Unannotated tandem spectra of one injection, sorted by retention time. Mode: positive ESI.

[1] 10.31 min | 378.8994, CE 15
ProductMz	height
112.9585	0.39
119.0609	0.39
186.9152	1.00
202.8836	0.48
213.1628	0.82
226.9060	0.45
244.8459	0.34
255.1094	0.48
296.1071	0.52
299.1449	0.41
307.1700	0.43
311.1203	0.34
353.2671	0.34
377.1817	0.41

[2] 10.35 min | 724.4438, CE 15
ProductMz	height
114.8938	0.09
124.9248	0.07
227.9287	0.07
233.0965	0.10
302.7953	0.09
308.9722	0.11
318.3001	0.07
327.2766	0.19
375.2426	0.07
384.7688	0.12
389.0018	0.07
418.4536	0.08
431.2758	0.07
433.2066	0.08
451.4076	0.07
466.4216	0.10
483.3664	0.07
485.7091	0.07
508.7989	0.08
590.6224	0.07
625.3267	0.07
646.6289	0.07
659.2850	0.08
680.7308	0.12
689.4126	0.10
689.8211	0.13
710.3738	0.07
724.4434	1.00

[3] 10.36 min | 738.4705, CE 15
ProductMz	height
178.0249	0.23
200.8588	0.21
226.9521	0.23
230.9570	0.31
268.9363	0.21
285.8527	0.23
297.9967	0.22
298.9988	0.25
312.8412	0.22
384.1797	0.26
384.2773	0.41
402.0945	0.47
451.7279	0.24
451.9511	0.25
474.7753	0.24
505.5898	0.37
510.9407	0.26
536.7452	0.21
555.8334	0.22
627.7342	0.27
632.0400	0.58
640.3690	0.32
661.8054	0.21
672.4363	0.42
676.4025	0.35
703.4332	1.00
710.4179	0.92
738.4701	0.40

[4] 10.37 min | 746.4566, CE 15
ProductMz	height
156.9637	0.26
216.9213	0.25
249.1441	0.25
328.8533	0.48
332.1795	0.31
346.0874	0.33
358.8784	0.25
363.8942	0.27
369.8615	0.73
374.7154	0.42
404.7462	0.27
406.9490	0.48
411.9899	0.30
434.8961	0.36
456.6752	0.27
458.6994	0.44
479.9008	0.31
497.9674	0.27
502.8221	0.30
507.2719	0.27
532.7614	0.27
541.3369	0.43
556.3334	0.56
559.0579	0.35
577.3590	0.27
615.9844	0.29
624.0728	1.00
680.4211	0.63

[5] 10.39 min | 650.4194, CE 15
ProductMz	height
203.7748	0.03
226.7406	0.03
256.8310	0.03
279.7055	0.02
300.9018	0.02
322.2039	0.03
323.8931	0.03
336.3670	0.02
363.7486	0.03
369.2203	0.02
374.1086	0.05
413.9134	0.04
428.3396	0.02
434.9555	0.02
444.2871	0.02
471.2816	0.02
475.9543	0.02
494.2550	0.02
539.9186	0.03
544.3979	0.02
561.5434	0.03
569.8949	0.02
575.0435	0.02
578.3768	0.03
613.2641	0.03
615.8092	0.02
634.4049	0.02
650.4182	1.00

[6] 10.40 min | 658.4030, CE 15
ProductMz	height
158.9620	0.08
169.1033	0.09
184.8898	0.10
202.8815	0.09
235.8088	0.09
280.8701	0.08
290.8529	0.11
321.0006	0.18
328.8006	0.09
333.8528	0.08
338.1353	0.11
380.8919	0.11
414.3057	0.08
421.2299	0.09
425.0507	0.11
489.4691	0.15
514.6625	0.18
531.8596	0.19
546.7880	0.13
564.2325	0.08
566.3813	0.08
567.4650	0.16
577.2443	0.10
624.2138	0.08
628.4047	0.08
638.3519	0.09
645.6291	0.14
658.4064	1.00

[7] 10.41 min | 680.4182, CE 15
ProductMz	height
106.9521	0.77
114.8942	0.35
122.9264	0.73
158.9648	0.57
165.0574	0.32
174.9387	0.42
184.0538	0.35
192.9655	0.60
207.0352	0.32
216.8345	1.00
222.0183	0.72
242.9247	0.95
270.8481	0.37
274.8790	0.48
284.9789	0.40
341.0147	0.78
344.7826	0.35
364.7812	0.35
407.9658	0.80
422.8839	0.40
519.1696	0.35
562.4620	0.63
572.1564	0.55
618.5651	0.77
649.3983	0.42
657.9598	0.58
658.3378	0.73
675.4482	0.48

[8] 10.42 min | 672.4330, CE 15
ProductMz	height
112.8973	0.65
122.9289	0.54
137.9630	0.60
156.0421	0.42
195.0749	0.69
217.8344	0.33
218.9393	0.35
232.8113	1.00
234.9365	0.37
253.2496	0.63
259.9704	0.71
276.8637	0.83
363.8362	0.54
386.8311	0.65
404.8207	0.38
461.8311	0.38
470.7031	0.40
507.8342	0.38
523.2780	0.44
540.6606	0.46
548.9863	0.44
562.2047	0.46
607.3953	0.52
621.2479	0.65
637.4091	0.60
654.4161	0.38
670.2267	0.46
672.4349	0.42

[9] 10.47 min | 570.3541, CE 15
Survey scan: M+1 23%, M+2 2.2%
ProductMz	height
103.8806	0.41
103.9006	0.33
134.9094	0.33
141.8240	0.34
204.0730	0.31
237.8098	0.38
299.1955	0.39
307.6715	0.32
346.8027	0.38
356.9518	0.36
368.0949	0.52
371.2120	0.31
382.3717	0.36
402.9875	0.38
405.4141	0.32
417.4918	0.37
419.6652	0.39
427.8086	0.33
478.5694	0.30
479.8092	0.33
490.1610	0.37
505.2953	0.62
518.9156	0.33
533.2522	0.33
535.5005	0.42
540.3514	0.34
570.3478	1.00
570.3598	0.81

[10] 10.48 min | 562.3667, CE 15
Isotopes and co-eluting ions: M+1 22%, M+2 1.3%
ProductMz	height
122.9254	0.35
176.9658	0.10
181.0220	0.06
208.2354	0.08
232.8952	0.06
274.8691	0.07
284.8257	0.09
289.0086	0.07
324.0663	0.06
330.7495	0.06
370.9658	0.09
371.0022	0.13
378.7400	0.07
380.7388	0.08
402.8437	0.07
403.2352	0.09
417.2538	0.16
419.2988	0.10
428.0729	0.07
431.8989	0.08
454.4490	0.06
485.5604	0.07
491.1486	0.11
506.2635	0.06
514.8813	0.06
543.4313	0.09
546.5009	0.06
562.3681	1.00

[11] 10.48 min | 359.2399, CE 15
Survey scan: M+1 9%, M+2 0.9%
ProductMz	height
122.0591	0.04
226.9064	0.05
232.8074	0.03
240.1100	0.06
247.1540	0.11
265.2910	0.04
298.7332	0.04
301.2069	0.04
312.3293	0.07
315.1474	0.04
325.1991	0.04
359.2401	1.00

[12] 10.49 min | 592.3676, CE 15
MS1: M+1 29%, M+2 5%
ProductMz	height
112.8950	0.23
155.0258	0.36
180.9632	0.45
184.8905	1.00
185.0002	0.29
210.9772	0.27
213.0121	0.23
216.8386	0.50
240.0003	0.23
253.8758	0.23
263.1576	0.35
287.0601	0.29
289.0688	0.21
289.1245	0.30
320.8603	0.47
346.0603	0.24
368.2146	0.44
392.7259	0.26
400.1076	0.45
471.5782	0.23
482.7452	0.24
499.5559	0.23
501.3377	0.23
509.7899	0.29
592.3652	0.65
592.3754	0.26

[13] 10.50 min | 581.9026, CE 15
ProductMz	height
106.9524	0.24
150.0216	0.22
166.0860	0.25
174.9394	0.24
184.8923	1.00
185.8908	0.27
192.0132	0.30
205.0084	0.31
218.8313	0.36
228.9763	0.29
240.0007	0.20
242.9305	0.21
284.1128	0.24
290.9035	0.22
294.8130	0.48
299.1422	0.20
312.8740	0.29
334.8401	0.22
334.8736	0.35
377.0993	0.26
401.2084	0.21
432.9071	0.38
454.1093	0.24
469.7141	0.44
500.3720	0.30
513.8550	0.22
515.2012	0.38
515.3124	0.22

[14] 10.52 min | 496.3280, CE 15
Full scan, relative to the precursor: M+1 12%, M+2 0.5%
ProductMz	height
105.8658	0.11
121.1267	0.08
131.8809	0.09
187.1295	0.12
196.0738	0.09
216.1110	0.15
226.9526	0.10
241.8651	0.09
245.1638	0.11
300.8448	0.15
309.7267	0.12
315.8291	0.12
330.8609	0.13
332.6559	0.09
332.9698	0.09
341.7647	0.11
353.3592	0.13
394.1308	0.09
394.4582	0.11
394.6807	0.10
403.6607	0.09
406.3113	0.09
455.5496	0.10
457.9508	0.10
476.4528	0.09
481.0065	0.12
484.5199	0.13
496.3287	1.00

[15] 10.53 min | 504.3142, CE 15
ProductMz	height
146.1850	0.98
150.0126	0.37
164.0321	0.71
185.9861	0.51
189.9804	0.83
216.8378	0.37
225.0712	0.71
232.8934	0.49
236.2467	0.49
248.1307	0.56
254.9977	0.54
285.8727	0.44
306.9290	0.44
311.9384	0.61
331.7738	0.49
341.1100	0.39
363.8105	0.49
369.1248	0.83
411.1845	0.78
413.8109	0.49
446.7623	0.54
462.1912	1.00
466.0308	0.73
474.3141	0.68
474.8760	0.66
479.2773	0.61
500.9549	0.41
502.0794	0.51

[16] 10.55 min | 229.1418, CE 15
ProductMz	height
100.9571	0.65
104.8691	0.44
120.0826	0.56
122.0965	0.81
144.0826	0.51
146.0965	0.62
148.0873	0.69
149.1058	0.35
154.0679	0.32
158.0952	0.32
164.9290	0.71
172.0764	0.83
173.0904	0.49
175.1060	0.51
176.1126	0.79
185.1074	0.35
189.1108	0.51
190.1040	0.46
191.1156	0.37
213.1142	1.00
213.1206	0.62
217.1855	0.60

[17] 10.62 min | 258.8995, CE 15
ProductMz	height
107.0615	0.76
122.0609	0.66
124.0859	0.90
135.0928	0.61
137.0688	0.66
151.0887	0.83
176.1172	1.00
190.1372	0.58
200.0887	1.00
200.1224	0.79
219.0870	1.00

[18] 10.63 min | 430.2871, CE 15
ProductMz	height
158.9607	0.46
183.0426	0.31
203.0489	0.29
226.9894	0.53
284.2706	0.26
296.9430	0.21
311.2904	0.49
311.2983	1.00
312.2917	0.28
314.2468	0.22
375.2045	0.31
387.1280	0.20
410.1149	0.46

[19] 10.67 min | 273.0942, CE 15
ProductMz	height
103.0529	0.05
119.9846	0.10
146.0824	0.05
150.0539	0.05
171.1091	0.07
175.9990	0.05
176.0048	0.07
180.0831	0.10
198.1258	0.13
215.1563	0.08
229.1715	0.06
231.1526	0.08
245.1827	0.05
265.1694	0.05
265.2388	0.28
265.2922	1.00
265.7071	0.80
265.7747	0.15
265.8363	0.24
266.1173	0.14
266.1704	0.21
266.2490	0.11
266.3023	0.08
266.7198	0.13
266.8585	0.04
267.0554	0.17
267.1258	0.11

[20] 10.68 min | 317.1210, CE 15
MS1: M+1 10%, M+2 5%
ProductMz	height
102.0863	0.08
106.0781	0.08
125.9751	0.11
127.0807	0.11
132.0790	0.13
154.9711	0.14
184.8865	0.08
190.0889	0.13
201.1069	0.14
214.1339	0.11
227.0371	0.11
238.1262	0.12
240.7828	0.09
241.1237	0.17
301.1240	0.16
317.1166	0.39
317.1235	1.00

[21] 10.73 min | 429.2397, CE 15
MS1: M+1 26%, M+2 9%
ProductMz	height
103.9854	0.16
132.9885	0.11
136.0990	0.11
168.9951	0.11
182.1176	0.19
225.0100	0.11
237.1624	0.18
245.1121	0.30
263.9536	0.40
283.2680	0.10
294.7800	0.16
302.9029	0.14
305.0290	0.21
309.2807	0.26
311.2944	1.00
313.1661	0.14
317.7592	0.15
325.7071	0.10
344.8174	0.10
353.7400	0.11
392.0140	0.11
396.8976	0.28
419.3403	0.11
422.8325	0.13
426.4636	0.38

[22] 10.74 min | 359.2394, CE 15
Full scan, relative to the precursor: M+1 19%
ProductMz	height
102.9152	0.02
106.0867	0.03
158.9635	0.05
184.9745	0.03
229.1446	0.04
232.8553	0.03
233.0980	0.07
247.9491	0.08
300.1398	0.05
300.1742	0.04
313.2004	0.04
319.2257	0.06
321.0441	0.03
327.9729	0.04
342.6641	0.04
346.6643	0.04
359.2417	1.00

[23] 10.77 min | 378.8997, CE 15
ProductMz	height
107.9653	0.38
147.0789	1.00
176.1181	0.44
188.9115	0.38
226.9951	0.69
270.1866	0.29
294.2756	0.27
323.2918	0.50
339.1168	0.44
341.1584	0.35
363.1872	0.40

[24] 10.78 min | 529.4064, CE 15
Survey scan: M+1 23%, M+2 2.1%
ProductMz	height
106.9519	0.41
111.9902	0.15
122.9278	0.11
144.0038	0.12
146.9989	0.18
154.0529	0.18
158.9662	0.16
174.0127	0.13
193.0442	0.16
198.9955	0.20
200.8589	0.38
216.8420	0.14
268.1278	0.30
292.9514	0.15
323.1921	0.11
365.0944	0.12
380.1043	0.11
391.1354	0.22
397.9182	0.11
417.3384	0.17
451.7491	0.14
453.2929	0.29
491.2254	0.14
529.4056	1.00

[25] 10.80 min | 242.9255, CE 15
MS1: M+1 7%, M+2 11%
ProductMz	height
115.8729	0.20
116.0549	0.35
121.0760	0.18
124.0863	0.34
128.9217	0.24
132.8484	0.20
137.8743	0.36
139.8589	0.21
145.0786	0.26
146.0860	0.18
147.9133	0.23
148.9220	0.17
157.1006	0.18
159.1095	0.18
172.8213	0.17
173.1057	0.19
174.0711	0.23
191.9645	0.17
199.8175	1.00
199.9475	0.23
211.9422	0.20
214.2456	0.21
216.8236	0.18
224.7910	0.21
226.1364	0.17
228.1516	0.17
229.2827	0.17
241.0755	0.25

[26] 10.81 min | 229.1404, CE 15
ProductMz	height
100.0481	0.23
107.0609	0.41
123.0900	0.47
132.0542	0.31
132.0843	0.30
148.0844	0.47
150.0659	1.00
155.0583	0.39
160.1107	0.64
173.1115	0.36
174.0964	0.37
174.1310	0.52
175.1027	0.45
185.1049	0.28
186.0966	0.34
187.0951	0.25
187.2012	0.28
188.1191	0.89
189.1133	0.95
194.2393	0.33
199.1250	0.42
214.0452	0.28
217.0865	0.44
218.1398	0.28

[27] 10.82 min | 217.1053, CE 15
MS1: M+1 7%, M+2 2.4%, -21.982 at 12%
ProductMz	height
106.0446	0.28
120.0488	0.46
134.0975	0.44
135.0686	0.36
144.0790	0.40
149.0806	0.46
161.0823	0.76
161.1093	0.38
163.0288	0.42
176.1185	1.00
177.0800	0.44
201.0427	0.56

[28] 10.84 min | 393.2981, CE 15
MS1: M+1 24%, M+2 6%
ProductMz	height
109.0283	0.39
112.9910	0.40
121.0267	0.51
133.0893	1.00
134.0964	0.34
146.0741	0.38
161.0194	0.47
170.9444	0.66
188.0932	0.47
207.0726	0.60
210.2523	0.51
226.0412	0.36
228.0531	0.45
248.0931	0.43
255.9933	0.38
259.1291	0.60
309.1268	0.40
335.1555	0.32
338.1615	0.57
338.2239	0.43
374.7601	0.30
376.2585	0.45

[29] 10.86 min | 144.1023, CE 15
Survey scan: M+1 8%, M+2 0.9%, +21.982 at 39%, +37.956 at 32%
ProductMz	height
115.0563	0.08
132.0817	0.09
133.0622	0.07
144.1034	1.00

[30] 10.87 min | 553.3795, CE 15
ProductMz	height
107.0496	0.11
114.8924	0.06
116.8946	0.04
126.9745	0.07
133.0846	0.05
182.0622	0.06
183.0045	0.08
200.8658	0.13
216.8410	0.07
218.8614	0.07
224.0260	0.08
228.1951	0.07
270.2150	0.13
297.1638	0.05
305.0328	0.05
305.1731	0.05
329.2432	0.08
339.0365	0.06
385.3684	0.08
397.4265	0.12
420.1907	0.05
421.1512	0.07
430.4782	0.13
490.2175	0.05
514.2205	0.10
523.9359	0.06
528.6100	0.11
553.3837	1.00

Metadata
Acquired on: Waters SYNAPT G2-S
